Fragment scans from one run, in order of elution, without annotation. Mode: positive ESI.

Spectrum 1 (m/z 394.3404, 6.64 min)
strong (>30%): 394.340
medium (5-30%): 134.072
weak (<5%): 135.075 322.243 323.250 324.254

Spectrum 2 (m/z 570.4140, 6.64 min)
strong (>30%): 151.053 177.071 231.122 413.300
medium (5-30%): 135.055 153.068 187.091 189.072 191.089 205.105 213.113 229.106 261.207 299.056

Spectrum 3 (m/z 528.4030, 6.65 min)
strong (>30%): 151.052 153.069 177.071 231.122 413.299
medium (5-30%): 95.056 135.055 173.076 189.073 191.086 229.104 329.200 525.394 526.396

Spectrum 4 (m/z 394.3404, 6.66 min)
strong (>30%): 394.340
medium (5-30%): 134.072
weak (<5%): 135.075 322.243 323.250 324.253

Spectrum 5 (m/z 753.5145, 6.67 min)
strong (>30%): 495.290 753.514
medium (5-30%): 311.247 312.254 496.294 497.301 750.524 751.528
weak (<5%): 299.052 359.018 394.340 498.307 655.472 657.482

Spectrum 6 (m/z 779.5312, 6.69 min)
strong (>30%): 495.290 779.530
medium (5-30%): 355.062 496.294
weak (<5%): 223.050 284.999 299.052 311.246 356.065 371.094 394.340 429.082 497.293 776.735

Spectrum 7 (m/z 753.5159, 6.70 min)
strong (>30%): 311.248 495.290 753.515
medium (5-30%): 312.251 394.340 496.294 497.306 498.310 750.525
weak (<5%): 299.050 313.265 395.346 717.508 751.518

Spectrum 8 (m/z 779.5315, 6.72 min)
strong (>30%): 495.290 779.531
medium (5-30%): 355.061 496.294
weak (<5%): 223.047 285.000 299.051 311.246 356.060 357.062 359.019 371.093 394.341 497.298

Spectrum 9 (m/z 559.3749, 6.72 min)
strong (>30%): 559.373
medium (5-30%): 556.580 557.439
weak (<5%): 81.040 100.047 116.026 149.106 181.066 257.174 263.094 289.166 394.335 557.486 557.584

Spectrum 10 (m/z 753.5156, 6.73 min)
strong (>30%): 311.247 495.291 753.513
medium (5-30%): 312.249 496.295 497.304 750.526
weak (<5%): 135.091 237.205 394.339 498.313 577.481 578.484 751.533

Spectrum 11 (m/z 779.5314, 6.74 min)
strong (>30%): 495.290 779.531
medium (5-30%): 355.061 496.294
weak (<5%): 223.047 299.050 311.248 312.250 356.064 357.057 359.022 371.093 473.308 497.296

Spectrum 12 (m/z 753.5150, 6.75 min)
strong (>30%): 311.247 753.514
medium (5-30%): 312.253 394.337 495.287 497.305 577.481 750.517
weak (<5%): 219.195 237.208 359.021 496.288 498.309 751.528

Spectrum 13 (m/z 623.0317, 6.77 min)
strong (>30%): 477.986 540.004 623.032
medium (5-30%): 289.930 331.945 351.951 393.964 413.972 415.966 455.984 457.979 475.990 541.007 558.015

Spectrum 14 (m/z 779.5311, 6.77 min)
strong (>30%): 495.289 779.531
medium (5-30%): 223.047 284.997 299.051 355.061 356.062 357.058 359.021 371.093 496.294
weak (<5%): 311.248 429.082 497.295

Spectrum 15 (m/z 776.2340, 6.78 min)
strong (>30%): 311.247 355.062 495.290
medium (5-30%): 223.047 281.040 284.997 299.051 312.251 356.062 357.060 359.021 371.094 429.082 496.293

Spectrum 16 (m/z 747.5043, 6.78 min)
strong (>30%): 747.503
medium (5-30%): 167.035 311.248 493.275 495.291 496.295 744.739 745.504 745.742
weak (<5%): 300.050 313.266 356.066 418.988 744.519

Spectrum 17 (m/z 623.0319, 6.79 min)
strong (>30%): 477.986 540.004 623.031
medium (5-30%): 289.932 331.945 351.951 393.965 413.970 415.967 455.984 457.978 475.991 541.006 558.015

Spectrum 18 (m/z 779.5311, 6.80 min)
strong (>30%): 495.290 779.531
medium (5-30%): 299.050 311.248 355.061 356.063 359.021 496.293
weak (<5%): 223.048 225.028 284.997 357.059 371.094 497.294

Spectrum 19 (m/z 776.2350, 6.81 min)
strong (>30%): 311.247 355.061 495.290
medium (5-30%): 223.048 225.027 284.999 299.051 312.251 356.063 357.060 359.020 371.094 429.084 496.292

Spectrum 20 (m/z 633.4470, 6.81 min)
strong (>30%): 573.428 574.428 633.447
medium (5-30%): 381.196 575.438 631.465
weak (<5%): 121.074 173.115 179.122 513.408 587.400 630.456 630.587 630.637

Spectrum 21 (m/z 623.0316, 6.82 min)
strong (>30%): 477.985 540.004 623.032
medium (5-30%): 289.932 331.944 351.951 393.964 413.970 415.967 455.984 457.980 475.990 541.007 558.015

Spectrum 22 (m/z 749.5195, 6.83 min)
strong (>30%): 747.505 749.518
medium (5-30%): 495.289 496.289 746.683 747.690
weak (<5%): 105.042 116.025 311.246 473.308 493.276 494.276 497.297 746.505

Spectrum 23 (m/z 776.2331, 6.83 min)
strong (>30%): 311.248 355.061 495.289
medium (5-30%): 223.047 284.998 299.050 356.063 357.059 359.022 371.094 429.086 496.292 772.766 774.711

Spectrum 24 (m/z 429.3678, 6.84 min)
strong (>30%): 165.069
medium (5-30%): 137.076 149.074 151.052 163.091 166.073 177.072 191.087 203.111 205.104 219.120 367.216 427.296 429.369

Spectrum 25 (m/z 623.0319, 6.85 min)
strong (>30%): 477.986 540.004 623.032
medium (5-30%): 331.944 351.952 393.964 413.972 415.966 455.983 457.980 475.990 541.006 558.015
weak (<5%): 289.932

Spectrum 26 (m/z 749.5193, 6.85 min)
strong (>30%): 749.519
medium (5-30%): 495.289 496.294 747.504
weak (<5%): 116.026 229.957 237.206 311.247 312.255 408.179 497.295 627.611 746.680 747.697

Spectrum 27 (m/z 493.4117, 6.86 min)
strong (>30%): 308.190 420.320 493.412
medium (5-30%): 100.046 168.059 187.015 224.126 250.146 309.194 321.236 322.242 381.280 392.324 421.324

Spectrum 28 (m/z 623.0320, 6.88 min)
strong (>30%): 477.986 540.005 623.032
medium (5-30%): 289.931 331.944 351.952 393.965 413.971 415.967 455.984 457.979 475.990 541.007 558.015

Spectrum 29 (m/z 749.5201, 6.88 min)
strong (>30%): 749.521
medium (5-30%): 495.290 496.292
weak (<5%): 127.013 237.208 311.248 312.250 473.307 497.293 655.470 715.490 746.684 747.514 747.690

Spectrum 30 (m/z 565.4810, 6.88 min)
strong (>30%): 311.248
medium (5-30%): 95.056 121.074 135.093 137.108 149.110 219.195 237.063 237.206 312.253 397.287 547.468 548.475 565.482

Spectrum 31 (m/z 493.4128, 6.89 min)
strong (>30%): 308.192 420.323 421.323 493.411
medium (5-30%): 100.045 168.061 250.142 309.194 321.233 322.244 336.255 381.283 392.325 491.297

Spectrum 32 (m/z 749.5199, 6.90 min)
strong (>30%): 749.519
medium (5-30%): 495.290 496.292
weak (<5%): 127.014 145.027 229.957 237.207 311.248 312.252 473.307 497.298 746.685 747.512 747.686

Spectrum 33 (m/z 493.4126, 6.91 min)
strong (>30%): 308.191 420.320 493.411
medium (5-30%): 72.011 100.047 101.050 168.060 187.017 309.196 322.242 336.262 381.285 392.322 421.325

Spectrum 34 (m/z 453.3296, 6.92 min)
strong (>30%): 187.017
medium (5-30%): 188.019 205.030 453.329
weak (<5%): 123.015 191.087 209.062 217.147 321.159 451.382

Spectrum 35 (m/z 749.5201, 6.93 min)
strong (>30%): 749.519
medium (5-30%): 495.290 496.292
weak (<5%): 145.025 237.206 311.248 312.253 473.306 497.297 715.495 746.681 746.744 747.526 747.690

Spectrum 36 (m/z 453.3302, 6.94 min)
strong (>30%): 187.017
medium (5-30%): 188.019 209.062 451.226 453.326
weak (<5%): 189.069 221.102 450.363 451.371

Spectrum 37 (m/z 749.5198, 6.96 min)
strong (>30%): 749.520
medium (5-30%): 495.290 496.292
weak (<5%): 127.014 185.023 237.207 311.247 312.252 473.306 497.295 746.509 746.684 747.516 747.683

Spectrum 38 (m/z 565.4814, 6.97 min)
strong (>30%): 311.247
medium (5-30%): 83.054 95.056 121.075 135.093 137.108 149.109 219.194 237.064 237.207 312.251 473.432 547.470 548.471

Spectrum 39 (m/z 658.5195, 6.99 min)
strong (>30%): 476.385 500.385 514.365 626.493 627.496 658.520
medium (5-30%): 292.195 402.237 404.327 430.342 501.391 515.368 568.451 586.426

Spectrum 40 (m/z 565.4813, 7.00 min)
strong (>30%): 311.246 547.465
medium (5-30%): 95.055 97.035 121.077 135.095 149.110 219.193 221.098 237.066 237.204 312.250 563.373 565.475

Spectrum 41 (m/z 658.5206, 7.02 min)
strong (>30%): 476.385 514.366 626.495 658.520
medium (5-30%): 292.196 402.239 430.345 477.389 500.386 501.391 515.371 568.454 586.421 627.497

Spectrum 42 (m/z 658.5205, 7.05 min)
strong (>30%): 292.194 476.386 514.365 626.493 627.493 658.519
medium (5-30%): 364.255 402.236 404.326 430.343 477.388 500.386 501.393 515.369

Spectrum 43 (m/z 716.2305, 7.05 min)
strong (>30%): 237.064 299.052 355.062 356.063 359.021 429.084
medium (5-30%): 223.047 225.027 238.066 284.999 341.010 357.059 360.021 371.094

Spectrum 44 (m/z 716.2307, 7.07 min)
strong (>30%): 237.064 284.998 299.051 355.062 356.062 359.021 429.083
medium (5-30%): 223.047 225.027 238.065 341.010 357.060 360.020 371.092

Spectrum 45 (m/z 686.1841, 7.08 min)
strong (>30%): 223.047 225.027 299.050 355.062
medium (5-30%): 281.039 284.998 297.071 300.052 356.064 357.062 359.021 371.095 429.083 684.663

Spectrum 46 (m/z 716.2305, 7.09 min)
strong (>30%): 237.064 284.998 299.050 355.061 356.062 359.020
medium (5-30%): 223.047 225.027 238.066 341.010 357.060 360.021 371.093 429.083

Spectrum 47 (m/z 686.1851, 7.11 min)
strong (>30%): 223.046 299.051 355.062 683.464 684.465 684.666
medium (5-30%): 225.028 284.997 300.053 311.286 356.059 359.015 429.083 599.578

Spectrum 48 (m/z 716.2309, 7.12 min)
strong (>30%): 237.064 284.998 299.051 355.062 356.063 359.020 429.083
medium (5-30%): 223.047 225.027 238.065 341.009 357.060 360.022 371.094

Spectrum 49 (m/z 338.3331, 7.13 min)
strong (>30%): 256.250 338.334
medium (5-30%): 83.054 95.055 97.071 107.056 109.073 114.062 125.071 135.093 149.109 257.252 279.109 296.315

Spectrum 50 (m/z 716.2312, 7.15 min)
strong (>30%): 237.064 299.051 355.062 356.063 359.021 659.501
medium (5-30%): 223.049 238.064 284.998 357.059 360.021 429.082 641.492 712.694

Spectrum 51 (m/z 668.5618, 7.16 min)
strong (>30%): 311.285 650.553 668.562
medium (5-30%): 173.040 191.052 283.251 284.256 312.288 359.021 380.252 651.557 666.658
weak (<5%): 225.028 666.604

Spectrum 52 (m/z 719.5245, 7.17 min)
strong (>30%): 237.066 287.150 289.165 355.062 497.279 641.495 659.503 660.504 717.510 719.525
medium (5-30%): 227.124 425.298 498.280 657.487

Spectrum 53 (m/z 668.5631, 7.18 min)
strong (>30%): 283.252 311.285 650.550 668.561
medium (5-30%): 173.039 191.052 284.253 312.288 359.019 380.248 398.265 651.553 652.556
weak (<5%): 666.599

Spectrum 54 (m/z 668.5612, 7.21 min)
strong (>30%): 283.251 311.286 650.551 668.561
medium (5-30%): 96.050 173.038 191.052 284.253 289.203 307.216 380.252 651.551 652.564 665.468

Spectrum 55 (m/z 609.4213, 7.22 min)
strong (>30%): 609.420
medium (5-30%): 446.282 497.296 498.297 517.367 606.558
weak (<5%): 116.025 255.215 283.249 518.374 606.435 607.395 607.474 607.551

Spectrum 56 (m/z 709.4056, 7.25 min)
strong (>30%): 709.405
medium (5-30%): 544.375
weak (<5%): 298.132 319.129 409.256 441.241 476.311 545.375 706.475 706.546 706.639 706.715 707.169 707.681

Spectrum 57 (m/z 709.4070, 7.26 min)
strong (>30%): 709.406
medium (5-30%): 476.309 544.373
weak (<5%): 298.132 409.262 440.217 441.246 445.301 545.385 627.613 706.529 707.174 707.537 707.688

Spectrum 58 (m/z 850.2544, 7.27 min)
strong (>30%): 299.051 355.063 356.062 371.094
medium (5-30%): 223.048 281.041 284.998 357.059 359.022 360.019 372.094 373.082 429.083 445.114

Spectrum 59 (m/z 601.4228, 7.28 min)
strong (>30%): 601.424
weak (<5%): 116.025 123.018 135.093 161.112 191.087 199.128 341.148 343.218 374.264 598.626 599.487 599.536 599.634

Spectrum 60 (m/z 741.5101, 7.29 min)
strong (>30%): 709.484 723.496 741.510
medium (5-30%): 243.121 557.394 559.377 560.384 641.456 683.471 710.489 724.499 725.514 738.785 739.494

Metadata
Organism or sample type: Lyngbya sp.
Mass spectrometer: impact HD
Shrimp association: shrimp
Extract: dichloromethane-methanol (2:1)
Material: cyanobacterial biomass
Latitude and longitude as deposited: 4.27 S, 152.34 E
Setting: Papua New Guinea
Project: Moorena bouillonii extracts
